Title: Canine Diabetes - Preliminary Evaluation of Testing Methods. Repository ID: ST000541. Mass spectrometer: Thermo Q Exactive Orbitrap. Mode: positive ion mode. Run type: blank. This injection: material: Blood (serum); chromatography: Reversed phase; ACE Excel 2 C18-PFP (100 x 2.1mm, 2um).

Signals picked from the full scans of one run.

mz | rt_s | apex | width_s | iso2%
85.088 | 354 | 1.8e5 | 4 | -
91.524 | 354 | 1.1e5 | 22 | -
172.956 | 356 | 3.4e5 | 74 | -
152.947 | 356 | 1.4e5 | 345 | -
146.150 | 356 | 5.8e5 | 1 | -
99.014 | 356 | 1.3e5 | 7 | -
158.003 | 357 | 6.0e5 | 90 | -
183.988 | 357 | 1.7e5 | 58 | -
132.003 | 358 | 2.9e5 | 147 | -
211.002 | 359 | 9.7e4 | 40 | -
202.180 | 360 | 4.8e5 | 2 | -
90.549 | 361 | 9.5e4 | 14 | -
77.999 | 361 | 8.7e4 | 3 | -
199.996 | 361 | 1.1e5 | 89 | -
113.964 | 362 | 6.4e5 | 388 | -
83.536 | 362 | 1.3e5 | 81 | -
90.548 | 362 | 9.1e4 | 7 | -
119.001 | 363 | 1.9e5 | 74 | -
77.999 | 364 | 1.1e5 | 5 | -
88.076 | 365 | 1.7e5 | 3 | -
157.083 | 366 | 6.0e5 | 3 | -
124.076 | 366 | 8.9e4 | 5 | -
89.507 | 367 | 3.0e5 | 11 | -
88.076 | 368 | 1.7e5 | 2 | -
125.060 | 371 | 1.6e5 | 4 | -
129.536 | 371 | 1.1e5 | 2 | -
183.062 | 371 | 1.0e5 | 3 | -
90.548 | 371 | 1.0e5 | 7 | -
89.507 | 373 | 4.0e5 | 6 | -
143.118 | 373 | 1.5e5 | 3 | -
100.033 | 374 | 4.7e5 | 130 | -
138.091 | 374 | 1.6e5 | 2 | -
155.080 | 375 | 1.9e5 | 3 | -
256.058 | 375 | 1.3e5 | 3 | -
109.074 | 375 | 1.8e5 | 3 | -
137.069 | 375 | 1.3e5 | 3 | -
173.103 | 375 | 9.5e4 | 3 | -
120.081 | 375 | 3.1e5 | 3 | -
125.097 | 375 | 1.9e5 | 3 | -
129.066 | 375 | 8.8e4 | 50 | -
131.081 | 376 | 2.0e5 | 47 | -
80.948 | 376 | 3.3e5 | 2 | -
88.076 | 376 | 1.9e5 | 11 | -
118.122 | 376 | 4.9e5 | 5 | -
101.528 | 376 | 1.9e5 | 67 | -
191.139 | 377 | 1.0e5 | 2 | -
90.503 | 380 | 1.1e5 | 17 | -
108.081 | 381 | 3.4e5 | 8 | -
90.548 | 381 | 1.1e5 | 10 | -
83.517 | 381 | 9.1e4 | 18 | -
190.993 | 383 | 1.1e5 | 107 | -
90.506 | 383 | 9.1e4 | 1 | -
186.956 | 384 | 2.7e5 | 139 | -
82.022 | 384 | 2.3e5 | 22 | -
82.537 | 384 | 6.8e5 | 165 | -
90.550 | 385 | 9.5e4 | 2 | -
77.999 | 385 | 1.6e5 | 23 | -
113.060 | 387 | 5.9e5 | 15 | -
185.626 | 387 | 2.8e5 | 5 | -
162.998 | 388 | 4.6e5 | 114 | -
123.080 | 388 | 3.4e5 | 9 | -
88.076 | 388 | 1.9e5 | 10 | -
116.546 | 388 | 9.1e4 | 4 | -
91.524 | 389 | 1.6e5 | 35 | -
212.110 | 389 | 1.5e5 | 3 | -
82.022 | 390 | 2.6e5 | 6 | -
150.091 | 391 | 1.3e5 | 3 | -
140.107 | 392 | 2.0e5 | 9 | -
77.999 | 393 | 1.5e5 | 7 | -
90.504 | 395 | 1.1e5 | 9 | -
102.007 | 395 | 9.2e4 | 8 | -
159.112 | 395 | 1.5e5 | 2 | -
90.548 | 396 | 1.2e5 | 6 | -
82.022 | 396 | 3.0e5 | 7 | -
166.122 | 397 | 1.1e5 | 12 | -
119.049 | 397 | 2.7e5 | 2 | -
128.054 | 397 | 1.4e5 | 3 | -
77.999 | 397 | 1.6e5 | 6 | -
99.080 | 397 | 1.5e5 | 3 | -
143.039 | 398 | 4.5e5 | 120 | -
90.507 | 398 | 8.7e4 | 3 | -
134.044 | 398 | 2.8e5 | 2 | -
91.524 | 398 | 1.7e5 | 11 | -
438.416 | 398 | 1.4e5 | 7 | -
90.507 | 398 | 9.7e4 | 1 | -
240.180 | 398 | 3.3e5 | 2 | -
212.149 | 398 | 1.3e5 | 2 | -
102.005 | 400 | 9.6e4 | 3 | -
83.517 | 400 | 1.2e5 | 18 | -
90.505 | 400 | 1.1e5 | 12 | -
150.091 | 401 | 2.9e5 | 2 | -
102.007 | 401 | 9.8e4 | 7 | -
236.110 | 401 | 3.0e5 | 2 | -
186.185 | 402 | 1.7e5 | 2 | -
156.966 | 402 | 8.7e4 | 151 | -
234.123 | 403 | 1.4e5 | 5 | -
83.517 | 403 | 1.1e5 | 1 | -
82.022 | 403 | 3.0e5 | 6 | -
152.107 | 404 | 2.5e5 | 2 | -
77.999 | 405 | 1.8e5 | 6 | -
82.022 | 405 | 3.4e5 | 2 | -
236.110 | 405 | 5.3e5 | 2 | -
90.507 | 405 | 1.1e5 | 6 | -
247.166 | 406 | 1.6e5 | 8 | -
83.517 | 407 | 1.3e5 | 4 | -
91.524 | 407 | 1.7e5 | 9 | -
124.112 | 407 | 1.6e5 | 2 | -
137.096 | 408 | 1.1e5 | 3 | -
240.105 | 408 | 2.9e5 | 2 | -
123.093 | 408 | 1.2e5 | 2 | -
99.014 | 409 | 3.1e5 | 92 | -
180.159 | 409 | 2.0e5 | 2 | -
83.037 | 409 | 9.0e4 | 25 | -
152.128 | 409 | 1.7e5 | 2 | -
83.517 | 409 | 1.2e5 | 2 | -
170.117 | 409 | 1.2e5 | 2 | -
77.999 | 409 | 1.6e5 | 3 | -
90.507 | 409 | 1.1e5 | 2 | -
165.113 | 410 | 1.4e5 | 6 | -
187.094 | 410 | 1.1e5 | 2 | -
102.007 | 411 | 1.3e5 | 13 | -
90.550 | 411 | 9.1e4 | 2 | -
266.121 | 412 | 3.5e5 | 3 | -
211.094 | 412 | 9.6e4 | 4 | -
77.999 | 412 | 1.6e5 | 2 | -
210.112 | 414 | 2.1e5 | 10 | -
90.503 | 414 | 1.1e5 | 15 | -
111.044 | 414 | 3.7e5 | 2 | -
91.524 | 414 | 1.7e5 | 7 | -
77.998 | 414 | 1.6e5 | 2 | -
129.055 | 414 | 1.6e5 | 3 | -
90.550 | 414 | 1.1e5 | 12 | -
77.999 | 416 | 1.6e5 | 2 | -
212.708 | 416 | 1.2e5 | 10 | -
74.060 | 416 | 1.9e5 | 4 | -
143.106 | 416 | 1.4e5 | 4 | -
183.099 | 417 | 1.7e5 | 3 | -
166.086 | 417 | 9.7e4 | 2 | -
130.065 | 417 | 2.3e5 | 4 | -
77.998 | 417 | 1.6e5 | 1 | -
212.206 | 418 | 3.9e5 | 12 | -
88.076 | 418 | 2.0e5 | 9 | -
178.122 | 419 | 5.2e5 | 10 | -
141.807 | 419 | 2.0e5 | 11 | -
83.517 | 419 | 1.5e5 | 6 | -
77.999 | 419 | 1.5e5 | 3 | -
90.504 | 420 | 1.2e5 | 19 | -
90.507 | 421 | 1.4e5 | 13 | -
134.044 | 421 | 2.2e5 | 2 | -
183.062 | 421 | 1.6e5 | 2 | -
102.006 | 422 | 1.6e5 | 14 | -
122.528 | 422 | 1.1e5 | 2 | -
111.044 | 422 | 1.8e5 | 2 | -
134.036 | 422 | 4.5e5 | 2 | -
129.055 | 422 | 2.3e5 | 2 | -
77.999 | 422 | 1.5e5 | 1 | -
147.065 | 422 | 8.9e4 | 2 | -
168.102 | 422 | 9.1e4 | 2 | -
91.524 | 423 | 1.7e5 | 14 | -
266.011 | 423 | 1.6e5 | 2 | -
268.009 | 423 | 1.6e5 | 2 | -
239.148 | 424 | 5.1e5 | 2 | -
261.130 | 424 | 4.3e5 | 3 | -
256.175 | 424 | 3.2e5 | 2 | -
208.133 | 424 | 1.7e5 | 4 | -
136.073 | 424 | 2.4e5 | 2 | -
102.007 | 424 | 1.5e5 | 5 | -
284.206 | 424 | 1.4e5 | 3 | -
82.022 | 424 | 3.9e5 | 18 | -
83.517 | 424 | 1.4e5 | 3 | -
113.060 | 425 | 6.3e5 | 2 | -
77.999 | 425 | 1.6e5 | 5 | -
135.044 | 425 | 1.1e5 | 2 | -
126.039 | 425 | 3.0e5 | 2 | -
82.022 | 426 | 3.8e5 | 2 | -
83.517 | 426 | 1.4e5 | 1 | -
185.128 | 426 | 1.3e5 | 2 | -
102.062 | 426 | 1.3e5 | 2 | -
150.091 | 427 | 2.4e5 | 3 | -
180.138 | 427 | 1.6e5 | 2 | -
282.116 | 428 | 1.7e5 | 2 | -
83.517 | 429 | 1.5e5 | 2 | -
82.022 | 429 | 4.4e5 | 3 | -
184.096 | 430 | 2.9e5 | 2 | -
166.086 | 430 | 2.3e5 | 2 | -
90.507 | 430 | 1.3e5 | 3 | -
91.524 | 431 | 1.8e5 | 3 | -
77.999 | 431 | 1.7e5 | 11 | -
90.550 | 431 | 1.0e5 | 2 | -
138.091 | 431 | 8.7e4 | 2 | -
73.532 | 431 | 9.9e4 | 2 | -
82.022 | 431 | 4.3e5 | 3 | -
100.029 | 431 | 3.2e5 | 200 | -
102.007 | 431 | 1.7e5 | 6 | -
102.062 | 431 | 1.5e5 | 3 | -
83.517 | 432 | 1.6e5 | 4 | -
90.548 | 432 | 1.2e5 | 33 | -
129.054 | 432 | 9.5e4 | 5 | -
82.019 | 433 | 9.4e4 | 2 | -
82.022 | 433 | 4.1e5 | 2 | -
